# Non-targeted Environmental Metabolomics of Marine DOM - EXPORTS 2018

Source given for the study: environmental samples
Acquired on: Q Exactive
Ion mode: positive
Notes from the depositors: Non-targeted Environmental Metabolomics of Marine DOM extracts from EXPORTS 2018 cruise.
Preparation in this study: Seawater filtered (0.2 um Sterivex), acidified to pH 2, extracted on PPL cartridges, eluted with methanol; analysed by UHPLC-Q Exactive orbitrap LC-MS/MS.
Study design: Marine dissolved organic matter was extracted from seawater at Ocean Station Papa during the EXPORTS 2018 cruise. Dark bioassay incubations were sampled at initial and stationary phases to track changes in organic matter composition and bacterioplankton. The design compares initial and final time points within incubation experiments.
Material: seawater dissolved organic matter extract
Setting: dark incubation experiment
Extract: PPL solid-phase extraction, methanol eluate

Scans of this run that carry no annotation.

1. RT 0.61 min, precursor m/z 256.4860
80.9480 ... 999
82.9451 ... 457
138.9065 ... 62
140.9034 ... 62
198.8622 ... 39
208.9550 ... 18
209.9559 ... 96
210.9521 ... 192
232.9719 ... 24
233.9683 ... 49

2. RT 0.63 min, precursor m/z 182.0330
76.9639 ... 12
80.9481 ... 15
82.9451 ... 20
99.9799 ... 92
117.9905 ... 999
136.0011 ... 896
141.0064 ... 109
159.0172 ... 111
163.9380 ... 11

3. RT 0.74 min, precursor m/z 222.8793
100.0245 ... 23
102.0219 ... 60
120.0324 ... 30
164.9206 ... 999
177.1027 ... 24
181.9781 ... 179
199.9886 ... 204
205.0614 ... 24
205.0976 ... 80
206.0805 ... 19

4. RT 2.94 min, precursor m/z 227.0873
83.0856 ... 43
100.1120 ... 999
117.1385 ... 16
139.0864 ... 16
209.1648 ... 302

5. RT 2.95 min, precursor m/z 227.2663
83.0856 ... 40
100.1120 ... 999
117.1385 ... 15
139.0864 ... 16
209.1648 ... 311

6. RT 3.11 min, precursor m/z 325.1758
124.0757 ... 180
136.0757 ... 999
153.1023 ... 665
155.0703 ... 148
218.1178 ... 223
250.1438 ... 144
278.1389 ... 421
293.1134 ... 201
307.1281 ... 309
325.1783 ... 636

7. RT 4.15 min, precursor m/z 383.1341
173.0964 ... 443
203.1069 ... 438
245.1167 ... 440
259.0955 ... 478
273.1123 ... 733
301.1075 ... 658
301.1438 ... 533
319.1191 ... 808
347.1146 ... 626
365.1216 ... 999

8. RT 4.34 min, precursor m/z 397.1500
227.1072 ... 349
273.1123 ... 336
287.1281 ... 390
301.1072 ... 290
315.1231 ... 413
333.1343 ... 499
361.1289 ... 507
379.1402 ... 659
380.1328 ... 257
397.1453 ... 999

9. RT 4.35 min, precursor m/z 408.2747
113.0837 ... 41
126.0914 ... 101
152.1071 ... 40
153.1147 ... 48
278.2116 ... 871
328.2627 ... 38
372.2537 ... 240
390.1583 ... 48
390.2645 ... 510
408.2773 ... 999

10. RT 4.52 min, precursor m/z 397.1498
227.1072 ... 339
269.1172 ... 350
287.1277 ... 393
315.1233 ... 373
319.1188 ... 391
333.1339 ... 525
351.1463 ... 340
361.1264 ... 482
379.1390 ... 554
397.1459 ... 999

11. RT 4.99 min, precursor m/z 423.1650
201.0908 ... 166
215.1072 ... 165
317.1396 ... 160
341.1395 ... 198
345.1352 ... 173
359.1500 ... 259
377.1634 ... 161
387.1419 ... 247
405.1561 ... 328
423.1688 ... 999

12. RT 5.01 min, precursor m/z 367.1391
215.1071 ... 222
229.1222 ... 204
257.1170 ... 208
275.1284 ... 191
303.1239 ... 269
321.1331 ... 294
331.1176 ... 186
331.1555 ... 200
349.1291 ... 333
367.1365 ... 999

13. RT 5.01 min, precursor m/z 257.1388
119.0856 ... 134
123.0805 ... 148
151.0757 ... 118
165.0912 ... 110
179.0707 ... 140
179.1067 ... 146
183.0659 ... 113
221.1176 ... 376
239.1281 ... 358
257.1366 ... 999

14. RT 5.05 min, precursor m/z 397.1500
270.2177 ... 590
273.1125 ... 548
301.1079 ... 427
315.1231 ... 445
319.1181 ... 464
333.1331 ... 589
361.1250 ... 529
361.1674 ... 469
379.1337 ... 592
379.2705 ... 999

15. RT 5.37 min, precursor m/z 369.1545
189.0912 ... 141
217.1226 ... 143
245.1175 ... 181
259.1332 ... 183
273.1122 ... 210
287.1280 ... 177
305.1389 ... 254
333.1336 ... 192
351.1446 ... 261
369.1521 ... 999

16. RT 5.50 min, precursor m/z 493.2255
89.0598 ... 168
109.0648 ... 101
133.1008 ... 110
135.0808 ... 103
163.0755 ... 100
173.0964 ... 101
393.2097 ... 123
475.1572 ... 131
475.3857 ... 218
493.2223 ... 999

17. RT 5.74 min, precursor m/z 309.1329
189.0912 ... 158
203.1067 ... 179
217.1224 ... 168
231.1013 ... 160
245.1175 ... 170
263.1273 ... 144
273.1125 ... 134
291.1226 ... 226
291.1591 ... 160
309.1314 ... 999

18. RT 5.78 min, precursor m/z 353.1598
215.1066 ... 195
229.1227 ... 265
271.1328 ... 235
275.1280 ... 276
289.1159 ... 209
289.1441 ... 342
307.1542 ... 227
317.1383 ... 245
335.1495 ... 394
353.1573 ... 999

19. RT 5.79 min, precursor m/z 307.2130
95.0856 ... 52
135.0804 ... 48
154.1102 ... 58
187.1119 ... 40
201.1273 ... 39
261.1486 ... 39
275.1301 ... 50
289.1086 ... 39
289.1442 ... 56
307.2133 ... 999

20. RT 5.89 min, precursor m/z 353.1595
215.1067 ... 203
229.1227 ... 269
243.1378 ... 224
271.1330 ... 240
275.1278 ... 264
289.1438 ... 341
307.1537 ... 266
317.1382 ... 304
335.1490 ... 386
353.1575 ... 999

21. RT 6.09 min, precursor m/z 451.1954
89.0598 ... 749
109.0651 ... 641
123.0805 ... 749
199.1122 ... 647
215.1073 ... 656
369.1699 ... 847
387.1813 ... 780
391.1753 ... 667
415.1704 ... 863
433.1911 ... 999

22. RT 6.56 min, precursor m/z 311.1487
173.0961 ... 153
187.1119 ... 232
191.1067 ... 168
205.1225 ... 377
215.1067 ... 225
233.1174 ... 673
247.1326 ... 167
251.1282 ... 148
265.1436 ... 762
311.1463 ... 999

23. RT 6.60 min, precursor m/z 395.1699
119.0854 ... 158
285.1481 ... 187
299.1279 ... 178
317.1384 ... 148
331.1539 ... 238
359.1469 ... 148
363.1419 ... 157
377.1545 ... 237
377.2032 ... 181
395.1673 ... 999

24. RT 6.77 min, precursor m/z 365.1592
171.1167 ... 133
259.1333 ... 134
287.1280 ... 148
301.1432 ... 146
319.1534 ... 149
329.1748 ... 183
333.1328 ... 128
347.1486 ... 209
347.1857 ... 222
365.1570 ... 999

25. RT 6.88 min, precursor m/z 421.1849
133.1012 ... 86
283.1330 ... 87
311.1638 ... 87
343.1537 ... 96
357.1696 ... 93
385.1635 ... 109
389.1578 ... 93
403.1709 ... 140
403.2213 ... 87
421.1831 ... 999

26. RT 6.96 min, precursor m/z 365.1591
109.0648 ... 133
241.1226 ... 134
259.1331 ... 153
287.1281 ... 162
301.1435 ... 142
301.1804 ... 181
329.1749 ... 219
347.1481 ... 238
347.1861 ... 209
365.1567 ... 999

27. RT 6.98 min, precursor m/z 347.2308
157.1012 ... 153
171.1169 ... 165
241.1225 ... 181
283.1688 ... 206
301.1434 ... 200
301.1801 ... 189
311.1642 ... 157
329.1383 ... 207
329.1751 ... 324
347.2306 ... 999

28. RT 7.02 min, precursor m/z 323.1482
209.0805 ... 133
217.1227 ... 165
231.1378 ... 128
245.1174 ... 162
259.1334 ... 142
259.1693 ... 159
287.1641 ... 136
305.1383 ... 170
305.1747 ... 237
323.1468 ... 999

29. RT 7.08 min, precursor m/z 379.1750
93.0699 ... 111
105.0699 ... 115
107.0857 ... 120
133.1011 ... 178
255.1392 ... 142
301.1435 ... 136
315.1592 ... 155
343.1534 ... 127
361.1636 ... 246
379.1730 ... 999

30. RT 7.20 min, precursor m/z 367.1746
123.0418 ... 219
137.0578 ... 260
237.1095 ... 363
243.1383 ... 195
289.1441 ... 199
303.1597 ... 181
331.1538 ... 183
332.1568 ... 175
349.1636 ... 235
367.1729 ... 999

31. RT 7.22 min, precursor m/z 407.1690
107.0854 ... 72
123.0805 ... 67
145.1014 ... 69
241.1227 ... 76
311.1646 ... 77
371.1849 ... 90
375.1420 ... 143
389.1517 ... 90
389.1981 ... 127
407.1672 ... 999

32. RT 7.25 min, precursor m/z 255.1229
125.0234 ... 985
167.0341 ... 999
177.0911 ... 807
181.0859 ... 508
195.1015 ... 714
199.0602 ... 721
205.0861 ... 563
223.0969 ... 801
237.1482 ... 487
255.1192 ... 733

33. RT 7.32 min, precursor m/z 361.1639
105.0700 ... 55
133.1012 ... 55
241.1215 ... 66
283.1326 ... 66
297.1483 ... 70
315.1591 ... 101
329.1364 ... 63
343.1535 ... 146
343.1909 ... 77
361.1624 ... 999

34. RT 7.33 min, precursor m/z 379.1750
81.0700 ... 114
107.0855 ... 106
255.1381 ... 115
287.1638 ... 106
301.1437 ... 112
315.1587 ... 130
343.1531 ... 117
347.1494 ... 105
361.1640 ... 171
379.1729 ... 999

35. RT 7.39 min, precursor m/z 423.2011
107.0855 ... 155
119.0856 ... 193
145.1010 ... 158
163.0753 ... 161
243.1388 ... 143
345.1699 ... 147
387.1795 ... 173
391.2132 ... 269
405.1924 ... 164
423.2048 ... 999

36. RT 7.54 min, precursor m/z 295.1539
107.0857 ... 129
123.0421 ... 124
123.0804 ... 128
149.0964 ... 131
193.0862 ... 175
217.1226 ... 185
235.1322 ... 147
237.1103 ... 225
277.1435 ... 148
295.1521 ... 999

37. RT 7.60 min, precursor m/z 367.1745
119.0856 ... 202
123.0417 ... 395
123.0806 ... 264
137.0584 ... 214
179.0689 ... 245
237.1101 ... 366
243.1390 ... 220
262.1927 ... 243
289.1429 ... 221
367.1776 ... 999

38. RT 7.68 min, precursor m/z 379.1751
229.1422 ... 185
241.1223 ... 112
255.1386 ... 122
301.1434 ... 154
315.1595 ... 129
333.1703 ... 126
343.1533 ... 104
361.1634 ... 188
361.2024 ... 121
379.1727 ... 999

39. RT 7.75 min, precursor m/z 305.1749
107.0855 ... 95
119.0857 ... 96
157.1012 ... 106
203.1069 ... 106
227.1428 ... 91
245.1165 ... 88
245.1541 ... 185
259.1697 ... 101
287.1644 ... 227
305.1730 ... 999

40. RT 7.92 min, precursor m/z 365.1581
107.0853 ... 92
157.1013 ... 84
159.1172 ... 89
171.1166 ... 113
287.1639 ... 97
301.1796 ... 97
319.1905 ... 83
329.1744 ... 95
347.1845 ... 179
365.1569 ... 999

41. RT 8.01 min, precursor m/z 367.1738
95.0496 ... 87
109.0652 ... 87
123.0416 ... 129
123.0805 ... 127
179.0690 ... 96
187.1129 ... 95
237.1099 ... 202
331.1548 ... 85
349.1664 ... 113
367.1758 ... 999

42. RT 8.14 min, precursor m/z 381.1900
123.0419 ... 187
133.1015 ... 95
137.0582 ... 86
193.0840 ... 195
195.0997 ... 93
209.0789 ... 190
237.1096 ... 100
349.1639 ... 131
363.1800 ... 85
381.1927 ... 999

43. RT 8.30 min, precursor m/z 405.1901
95.0855 ... 62
97.0647 ... 80
107.0853 ... 59
109.0645 ... 54
109.1013 ... 58
119.0857 ... 73
145.1012 ... 58
373.1639 ... 79
387.1757 ... 96
405.1879 ... 999

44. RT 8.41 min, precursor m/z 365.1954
107.0858 ... 194
109.0651 ... 156
193.0842 ... 128
233.1145 ... 184
301.1792 ... 160
315.1582 ... 130
329.1736 ... 131
333.1695 ... 127
347.1850 ... 249
365.1938 ... 999

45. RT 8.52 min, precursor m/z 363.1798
81.0701 ... 96
119.0858 ... 91
121.1013 ... 79
285.1487 ... 108
303.1584 ... 95
317.1745 ... 84
331.1538 ... 96
345.1685 ... 175
345.2054 ... 89
363.1779 ... 999

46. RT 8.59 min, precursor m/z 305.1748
107.0855 ... 172
109.0648 ... 248
119.0855 ... 175
157.1015 ... 215
171.1172 ... 176
245.1537 ... 245
259.1697 ... 213
269.1540 ... 183
287.1641 ... 371
305.1709 ... 999

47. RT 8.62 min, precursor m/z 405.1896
93.0700 ... 73
95.0856 ... 70
97.0649 ... 77
107.0856 ... 104
109.1016 ... 80
159.1168 ... 87
173.0965 ... 77
373.1633 ... 75
387.1776 ... 86
405.1878 ... 999

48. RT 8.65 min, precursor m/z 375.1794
107.0855 ... 97
135.0802 ... 69
269.1539 ... 67
297.1482 ... 73
325.1050 ... 123
331.2242 ... 94
343.1529 ... 101
357.1687 ... 81
357.2058 ... 87
375.1776 ... 999

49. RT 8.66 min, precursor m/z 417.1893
95.0853 ... 69
97.0644 ... 59
99.0436 ... 67
107.0852 ... 63
109.0644 ... 79
123.0418 ... 107
123.0798 ... 69
373.1960 ... 63
399.1725 ... 67
417.1849 ... 999

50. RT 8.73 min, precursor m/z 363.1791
83.0493 ... 173
90.9767 ... 112
97.0651 ... 86
107.0855 ... 76
109.0649 ... 79
133.1009 ... 94
157.1012 ... 91
331.1525 ... 77
345.1682 ... 134
363.1777 ... 999

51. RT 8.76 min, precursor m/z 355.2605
107.0856 ... 251
109.0648 ... 302
121.1012 ... 318
123.0418 ... 278
123.0805 ... 312
133.1012 ... 300
151.0751 ... 240
152.1183 ... 277
338.2348 ... 315
355.2597 ... 999

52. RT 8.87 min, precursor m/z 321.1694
107.0854 ... 102
121.1014 ... 100
159.1175 ... 142
181.0647 ... 176
243.1385 ... 103
261.1489 ... 122
263.1609 ... 125
289.1428 ... 132
303.1590 ... 147
321.1675 ... 999

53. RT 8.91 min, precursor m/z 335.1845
95.0854 ... 147
97.0647 ... 169
107.0855 ... 145
119.0857 ... 145
123.0803 ... 164
145.1009 ... 141
257.1528 ... 198
303.1588 ... 168
317.1747 ... 299
335.1834 ... 999

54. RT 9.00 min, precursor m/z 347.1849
95.0856 ... 87
109.0649 ... 81
123.0801 ... 112
159.1170 ... 96
269.1537 ... 83
283.1673 ... 100
287.1641 ... 91
329.1742 ... 139
329.2115 ... 82
347.1833 ... 999

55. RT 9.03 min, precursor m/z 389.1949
95.0857 ... 64
109.0649 ... 72
121.1013 ... 64
123.0806 ... 56
135.0805 ... 54
147.0804 ... 60
287.1879 ... 58
357.1682 ... 64
371.2217 ... 57
389.1935 ... 999

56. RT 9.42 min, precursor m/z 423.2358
109.1013 ... 40
123.0417 ... 38
193.0837 ... 39
195.0993 ... 93
251.1250 ... 78
304.1927 ... 31
376.2596 ... 114
377.2631 ... 171
378.2659 ... 999
423.2388 ... 712

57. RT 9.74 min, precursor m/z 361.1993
107.0854 ... 35
109.0648 ... 38
109.1012 ... 30
119.0854 ... 40
123.0804 ... 41
283.1688 ... 31
301.1790 ... 37
329.1741 ... 47
343.1920 ... 53
361.1983 ... 999

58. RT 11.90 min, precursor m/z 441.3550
123.0416 ... 267
137.0573 ... 91
179.0677 ... 58
181.0836 ... 55
193.0835 ... 66
197.0781 ... 49
237.1098 ... 139
251.1256 ... 79
311.1468 ... 66
441.3551 ... 999

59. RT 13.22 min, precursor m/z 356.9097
80.9481 ... 36
90.9767 ... 999
119.0497 ... 15
123.0416 ... 33
137.0579 ... 16
209.0793 ... 28
220.9346 ... 725
265.1050 ... 16
288.9221 ... 288
345.0363 ... 14

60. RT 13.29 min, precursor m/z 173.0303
90.9033 ... 54
97.0076 ... 23
99.0033 ... 105
122.0192 ... 601
131.9298 ... 50
132.0036 ... 182
145.0353 ... 17
149.9405 ... 163
150.0142 ... 999
173.0302 ... 37

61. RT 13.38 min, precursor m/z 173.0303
90.9033 ... 94
97.0077 ... 21
99.0033 ... 110
122.0193 ... 592
131.9298 ... 81
132.0036 ... 184
149.9405 ... 265
150.0142 ... 999
167.9508 ... 24
173.0300 ... 33
